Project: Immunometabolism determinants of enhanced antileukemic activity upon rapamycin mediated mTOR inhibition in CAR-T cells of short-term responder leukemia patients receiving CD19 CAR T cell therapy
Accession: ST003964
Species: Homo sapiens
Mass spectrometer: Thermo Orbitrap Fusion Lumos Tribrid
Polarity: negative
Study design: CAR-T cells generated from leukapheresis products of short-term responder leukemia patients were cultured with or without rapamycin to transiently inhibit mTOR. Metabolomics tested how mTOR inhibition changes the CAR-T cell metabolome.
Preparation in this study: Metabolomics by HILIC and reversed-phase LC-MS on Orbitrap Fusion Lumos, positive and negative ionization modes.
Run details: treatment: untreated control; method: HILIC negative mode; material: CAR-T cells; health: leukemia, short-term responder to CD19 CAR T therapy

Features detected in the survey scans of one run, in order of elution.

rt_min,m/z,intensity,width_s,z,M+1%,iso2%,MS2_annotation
5.22,178.0510,1.8e6,31,-,-,-,4-Acetamidobenzoic acid; C9H9NO3 [M-H]-
5.26,94.9808,1.1e6,122,-,-,-,CH3O3S-
5.27,750.5450,5.9e5,20,-,-,-,C43H78NO7P [M-H]-
5.33,79.9574,7.9e5,146,-,-,-,
5.34,119.0170,7.4e5,5,-,-,-,
5.39,112.0517,7.8e5,21,1,5,-,
5.42,243.0622,1.2e6,17,1,10,-,
5.42,124.9715,6.6e5,135,-,-,-,
5.42,93.0095,5.9e5,5,-,-,-,
5.43,122.9757,1.4e7,100,-,-,-,C2H3O4S-
5.43,87.0088,5.9e5,6,-,-,-,C3H3O3-
5.53,722.5144,8.5e5,15,-,-,-,C41H74NO7P [M-H]-
5.57,122.0841,8.5e6,36,1,6,1,
5.67,135.0312,5.4e6,18,-,-,-,C5H3N4O-
5.77,140.9863,6.7e5,99,-,-,-,C2H5O5S-
5.88,766.5403,9.3e5,16,-,-,-,
5.92,112.9857,1.1e7,14,-,-,-,
6.01,85.0044,1.9e6,2,-,-,-,C2HN2O2-
6.01,102.0098,1.5e6,2,-,-,-,
6.01,93.0095,7.8e5,2,-,-,-,
6.02,119.0170,8.4e5,22,-,-,-,
6.26,158.9391,6.1e6,61,-,-,-,
6.41,141.0169,1.5e6,82,-,-,-,
6.42,87.0088,5.4e6,4,-,-,-,C3H3O3-
6.42,155.0018,1.6e6,60,-,-,-,
6.45,742.5404,9.2e5,21,1,45,-,
6.45,744.5554,8.6e5,18,1,42,11,
6.46,112.9857,1.1e7,56,-,-,-,C2F3O2-
6.47,122.0840,8.9e5,39,-,-,-,
6.53,87.0088,5.9e6,11,1,1,-,C3H3O3-
6.61,155.0018,1.6e6,16,-,-,-,
6.62,141.0170,1.6e6,6,-,-,-,
6.63,87.0088,5.5e6,6,1,4,-,C3H3O3-
6.64,119.0170,1.0e6,37,-,-,-,
6.66,716.5247,6.3e5,21,-,-,-,PE 34:1; C39H76NO8P [M-H]-
6.71,87.0089,4.8e6,2,-,-,-,C3H3O3-
6.79,155.0018,1.5e6,6,1,3,-,
6.95,236.1055,7.8e5,336,-,-,-,
6.96,112.9856,9.9e6,34,-,-,-,
6.96,141.0170,1.9e6,17,-,-,-,
7.07,141.0170,1.9e6,4,-,-,-,
7.07,117.0193,6.3e5,67,-,-,-,
7.08,119.0170,1.4e6,73,1,4,-,
7.17,73.0295,9.0e5,341,-,-,-,
7.27,141.0170,1.7e6,17,-,-,-,
7.30,240.9697,7.5e5,25,-,-,-,
7.35,217.0030,2.0e6,43,-,-,-,
7.35,234.9759,1.2e6,30,1,6,39,
7.66,157.0367,2.8e6,9,1,5,-,C4H5N4O3-
7.89,141.0170,1.0e6,23,-,-,-,
8.02,151.0262,1.6e6,6,1,5,-,
8.06,119.0350,8.1e5,42,-,-,-,
8.07,761.5825,1.8e6,4,1,43,11,
8.28,124.9914,4.5e6,10,1,2,5,
8.31,112.9856,3.9e6,8,-,-,-,C2F3O2-
8.40,112.9856,3.8e6,13,-,-,-,C2F3O2-
8.42,141.0169,9.7e5,18,-,-,-,
8.54,134.8943,6.6e5,4,-,-,-,
8.56,135.8947,9.0e5,2,1,9,45,
8.56,263.9498,8.3e5,3,1,11,32,
8.57,134.8947,1.2e7,4,-,-,-,
8.57,136.8918,4.0e6,4,-,-,-,
8.57,197.8080,2.3e6,2,-,-,-,
8.57,195.8110,2.0e6,2,-,-,-,
8.57,267.0734,1.3e6,5,1,11,-,
8.57,153.8687,1.1e6,3,-,-,-,
8.57,199.8050,1.0e6,2,-,-,-,
8.57,92.9281,7.4e5,3,-,-,-,
8.57,223.0289,6.6e5,3,-,-,-,
8.57,155.8658,6.4e5,3,-,-,-,
8.57,132.9003,6.3e5,4,-,-,-,
8.59,255.8222,1.3e6,4,-,-,-,
8.59,257.8192,1.2e6,4,-,-,-,
8.75,156.9124,1.2e6,6,-,-,-,
8.75,72.9431,8.2e5,13,-,-,-,
8.76,72.9431,8.3e5,4,-,-,-,
8.76,75.0089,7.2e5,2,-,-,-,
8.78,156.9123,1.5e6,2,-,-,-,
8.78,70.9461,8.9e5,15,-,-,-,
8.79,134.8655,1.2e6,7,-,-,-,
8.79,132.8679,1.1e6,8,-,-,-,
8.80,75.0088,1.0e6,25,1,2,1,
8.80,121.0445,6.8e5,6,1,5,1,
8.81,151.0708,7.1e5,8,-,-,-,
8.85,158.9391,1.4e6,6,1,1,-,
8.85,112.9226,7.2e5,27,-,-,-,
8.86,156.9123,2.1e6,23,1,2,78,
8.86,160.8421,6.7e5,12,-,-,-,
8.86,162.8392,6.3e5,11,1,5,23,
8.87,134.8947,9.3e6,4,-,-,-,
8.87,136.8918,3.2e6,4,-,-,-,
8.87,257.8192,1.5e6,10,-,-,-,
8.87,255.8222,1.5e6,10,-,-,-,
8.90,128.9993,6.9e5,7,-,-,-,
8.92,223.0290,1.0e6,9,1,3,94,
8.95,153.8687,1.6e6,9,-,-,-,
8.95,155.8658,1.0e6,9,-,-,-,
8.96,134.8947,1.2e7,15,-,-,-,
8.96,136.8918,4.3e6,15,-,-,-,
8.96,135.8948,1.4e6,19,1,7,33,
8.98,199.8050,1.8e6,17,1,3,-,
8.98,132.9003,6.4e5,19,-,-,-,
8.99,92.9280,8.6e5,56,-,-,-,
8.99,94.9251,5.9e5,25,-,-,-,
9.01,89.0244,3.3e7,2,-,-,-,C3H5O3-
9.02,197.8080,3.6e6,17,-,-,-,
9.02,195.8111,2.9e6,17,-,-,-,
9.04,89.0243,6.4e7,5,1,0,1,C3H5O3-
9.04,90.0276,2.5e6,5,1,1,1,
9.04,187.0420,1.7e6,4,1,7,-,
9.04,243.9680,1.4e6,5,1,8,2,
9.20,215.0327,4.2e6,9,1,7,33,
9.21,156.9123,1.0e6,4,-,-,-,
9.23,158.9101,7.6e5,41,-,-,-,
9.24,218.1033,1.9e6,4,1,9,1,pantothenic acid; C9H17NO5 [M-H]-
9.25,116.9286,2.3e6,26,-,-,-,
9.25,103.0037,1.7e6,7,1,3,1,
9.25,141.0169,8.3e5,12,-,-,-,
9.25,85.0044,7.7e5,5,-,-,-,C2HN2O2-
9.26,134.8947,3.0e6,4,-,-,-,
9.27,116.9286,2.3e6,3,-,-,-,
9.30,89.0244,1.1e7,12,-,-,-,C3H5O3-
9.31,116.9286,2.4e6,2,-,-,-,
9.31,134.8948,1.4e6,2,-,-,-,
9.33,156.9123,9.8e5,7,-,-,-,
9.34,171.0663,7.7e5,4,1,8,-,C8H11O4-
9.39,112.9856,3.1e6,38,-,-,-,C2F3O2-
9.39,141.0169,1.5e6,9,-,-,-,
9.42,182.9886,1.1e6,63,-,-,-,C3HF6O2-
9.45,116.9286,2.7e6,4,-,-,-,
9.45,208.9345,1.7e6,31,-,-,-,
9.45,210.9314,8.3e5,31,-,-,-,
9.45,286.9119,8.0e5,17,-,-,-,
9.45,232.9247,6.5e5,16,-,-,-,
9.45,85.0044,6.0e5,23,-,-,-,C2HN2O2-
9.49,89.0245,5.9e6,3,-,-,-,C3H5O3-
9.50,156.9123,9.0e5,7,-,-,-,
9.51,141.0170,1.6e6,6,-,-,-,
9.51,158.9391,1.3e6,23,-,-,-,
9.60,223.0394,8.1e5,14,-,-,-,C6H11N2O5S-
9.61,134.8947,3.9e6,4,-,-,-,
9.61,136.8918,1.3e6,9,-,-,-,
9.61,156.9124,8.8e5,6,-,-,-,
9.61,263.9498,6.7e5,11,1,12,32,
9.62,287.9942,4.2e6,12,1,14,2,
9.63,119.0350,7.2e5,40,-,-,-,
9.64,165.0750,2.9e7,8,1,9,-,
9.64,148.0486,9.5e5,8,1,9,-,
9.64,164.0718,7.2e5,8,-,-,-,
9.66,194.9059,7.5e5,19,-,-,-,
9.67,116.9286,3.0e6,22,-,-,-,
9.68,247.0781,8.8e5,11,-,-,-,
9.69,112.9857,3.2e6,26,-,-,-,C2F3O2-
9.70,89.0245,3.0e6,3,-,-,-,C3H5O3-
9.73,130.0874,1.0e6,7,1,7,-,
9.78,146.9660,6.9e5,17,-,-,-,
9.79,267.0656,2.8e6,7,1,7,4,C8H15N2O6S-
9.79,217.0030,6.2e5,27,-,-,-,
9.80,172.9579,5.9e5,9,-,-,-,
9.89,156.9908,1.2e8,6,1,4,8,
9.89,352.9449,9.7e6,5,1,8,22,
9.89,142.9753,6.9e6,6,1,4,8,
9.89,254.9679,4.5e6,5,1,6,15,
9.89,338.9294,1.0e6,6,1,8,19,
9.90,450.9221,4.3e6,5,1,10,28,
9.90,548.8995,1.3e6,5,1,14,40,
9.90,112.9858,7.1e5,4,-,-,-,C2F3O2-
9.90,646.8771,6.5e5,5,1,14,41,
9.98,181.0718,3.6e6,4,1,7,1,C6H14O6 [M-H]-
10.06,141.0170,2.1e6,12,-,-,-,
10.14,75.0088,6.6e5,66,-,-,-,
10.17,217.0483,6.0e5,14,1,6,30,
10.19,116.9286,1.3e6,7,-,-,-,
10.20,208.9345,7.2e5,17,-,-,-,
10.21,112.9856,3.2e6,20,-,-,-,C2F3O2-
10.21,141.0170,2.1e6,2,-,-,-,
10.21,98.9720,7.0e5,14,-,-,-,
10.23,89.0246,1.9e6,3,-,-,-,C3H5O3-
10.23,92.9280,5.9e5,2,-,-,-,
10.27,251.0706,3.3e6,13,-,-,-,C8H15N2O5S-
10.27,287.9942,1.4e6,24,-,-,-,
10.27,116.9285,1.4e6,4,-,-,-,
10.27,98.9720,7.0e5,4,-,-,-,
10.28,172.9579,1.0e6,17,-,-,-,
10.29,89.0246,2.2e6,3,-,-,-,C3H5O3-
10.30,156.9909,1.2e6,3,-,-,-,
10.30,172.9579,9.8e5,7,-,-,-,
10.30,98.9720,7.0e5,7,-,-,-,
10.30,119.0349,6.3e5,3,-,-,-,
10.32,217.0030,9.4e5,24,1,6,2,
10.35,215.0327,5.4e6,7,1,7,33,
10.36,156.9123,6.1e5,21,-,-,-,
10.37,242.0517,1.3e6,8,1,6,2,
10.38,274.0866,7.0e5,4,1,10,4,C10H16N3O4S-
10.38,112.9856,3.0e6,7,-,-,-,
10.40,221.0307,9.3e5,3,-,-,-,
10.40,113.0244,8.5e5,5,-,-,-,
10.40,101.0244,6.9e5,8,1,6,-,C4H5O3-
10.41,304.1854,6.8e5,3,1,11,-,
10.42,124.1219,5.8e6,5,1,6,-,
